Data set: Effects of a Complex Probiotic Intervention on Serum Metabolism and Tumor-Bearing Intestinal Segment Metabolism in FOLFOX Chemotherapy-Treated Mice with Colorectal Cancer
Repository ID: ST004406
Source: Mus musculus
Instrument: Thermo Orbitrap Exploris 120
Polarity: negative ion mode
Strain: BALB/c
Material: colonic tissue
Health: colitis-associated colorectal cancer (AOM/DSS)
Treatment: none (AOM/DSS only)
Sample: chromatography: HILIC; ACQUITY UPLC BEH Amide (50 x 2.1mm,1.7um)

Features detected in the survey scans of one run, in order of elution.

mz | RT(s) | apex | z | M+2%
646.797 | 183 | 1.7e5 | - | -
906.702 | 183 | 1.5e5 | - | -
907.691 | 183 | 1.5e5 | - | -
924.680 | 183 | 1.4e5 | 1 | 86
640.798 | 183 | 1.3e5 | - | -
842.752 | 183 | 1.2e5 | - | -
1024.645 | 183 | 1.1e5 | - | -
638.810 | 183 | 1.1e5 | - | -
777.719 | 183 | 1.0e5 | - | -
957.669 | 183 | 9.7e4 | 2 | -
740.758 | 183 | 9.7e4 | - | -
876.687 | 183 | 9.3e4 | - | -
396.875 | 183 | 9.3e4 | - | -
1055.652 | 183 | 9.0e4 | - | -
778.711 | 183 | 8.8e4 | - | -
768.812 | 183 | 8.8e4 | - | -
788.263 | 183 | 8.7e4 | - | -
858.208 | 183 | 8.7e4 | - | -
353.208 | 183 | 8.6e4 | - | -
859.202 | 183 | 8.0e4 | 2 | -
155.021 | 183 | 1.0e6 | - | -
253.130 | 183 | 4.3e5 | - | -
690.784 | 183 | 2.7e5 | 1 | -
726.744 | 183 | 2.4e5 | 1 | -
658.779 | 183 | 2.2e5 | - | -
828.688 | 183 | 1.8e5 | - | -
928.647 | 183 | 1.4e5 | - | -
759.729 | 183 | 1.1e5 | 2 | -
608.799 | 183 | 1.0e5 | - | -
988.666 | 183 | 1.0e5 | - | -
202.938 | 183 | 9.8e4 | - | -
680.735 | 183 | 9.7e4 | 2 | -
660.269 | 183 | 9.6e4 | - | -
877.676 | 183 | 9.3e4 | - | -
878.671 | 183 | 8.4e4 | - | -
860.683 | 183 | 8.4e4 | - | -
158.970 | 184 | 6.6e5 | - | -
219.098 | 184 | 4.4e5 | - | -
628.767 | 184 | 3.8e5 | - | -
592.811 | 184 | 1.9e5 | - | -
660.766 | 184 | 1.6e5 | 2 | -
729.720 | 184 | 1.5e5 | - | -
730.711 | 184 | 1.3e5 | - | -
679.740 | 184 | 1.3e5 | - | -
609.792 | 184 | 1.3e5 | - | -
94.980 | 184 | 1.3e5 | - | -
611.777 | 184 | 1.2e5 | - | -
630.766 | 184 | 1.2e5 | - | -
692.760 | 184 | 1.1e5 | - | -
827.698 | 184 | 1.0e5 | - | -
890.685 | 184 | 1.0e5 | - | -
494.852 | 184 | 1.0e5 | - | -
629.762 | 184 | 9.9e4 | - | -
678.744 | 184 | 9.3e4 | - | -
711.243 | 184 | 8.7e4 | 2 | -
244.093 | 185 | 7.0e5 | - | -
590.810 | 185 | 4.3e5 | - | -
546.822 | 185 | 4.2e5 | - | -
114.980 | 185 | 4.2e5 | - | -
72.993 | 185 | 3.1e5 | - | -
690.771 | 185 | 1.6e5 | - | -
661.757 | 185 | 1.4e5 | 2 | -
610.784 | 185 | 1.2e5 | - | -
830.662 | 185 | 9.0e4 | - | -
779.700 | 185 | 7.9e4 | - | -
448.845 | 185 | 9.8e5 | 1 | 38
530.791 | 185 | 4.6e5 | - | -
492.834 | 185 | 4.3e5 | - | -
394.858 | 185 | 3.8e5 | - | -
630.747 | 185 | 2.1e5 | - | -
548.820 | 185 | 2.1e5 | - | -
728.726 | 185 | 1.9e5 | - | -
160.949 | 185 | 1.8e5 | - | -
532.790 | 185 | 1.7e5 | - | -
631.743 | 185 | 1.4e5 | 1 | -
790.736 | 185 | 1.3e5 | 1 | -
592.789 | 185 | 1.3e5 | - | -
116.959 | 185 | 1.3e5 | - | -
390.803 | 185 | 1.2e5 | - | -
828.820 | 185 | 9.1e4 | - | -
829.677 | 185 | 8.5e4 | - | -
252.892 | 186 | 1.0e6 | - | -
432.814 | 186 | 6.8e5 | 1 | 43
296.882 | 186 | 2.8e5 | - | -
161.944 | 186 | 2.7e5 | - | -
254.890 | 186 | 2.1e5 | - | -
494.833 | 186 | 2.0e5 | - | -
396.856 | 186 | 1.5e5 | - | -
690.793 | 186 | 1.2e5 | - | -
434.793 | 186 | 1.1e5 | - | -
532.768 | 186 | 1.1e5 | - | -
494.813 | 186 | 1.0e5 | - | -
435.788 | 186 | 9.3e4 | - | -
360.105 | 186 | 7.9e4 | - | -
493.830 | 187 | 3.1e5 | - | -
591.807 | 187 | 3.0e5 | - | -
117.954 | 187 | 2.0e5 | - | -
292.827 | 187 | 1.4e5 | - | -
397.852 | 187 | 1.1e5 | - | -
396.837 | 187 | 1.0e5 | - | -
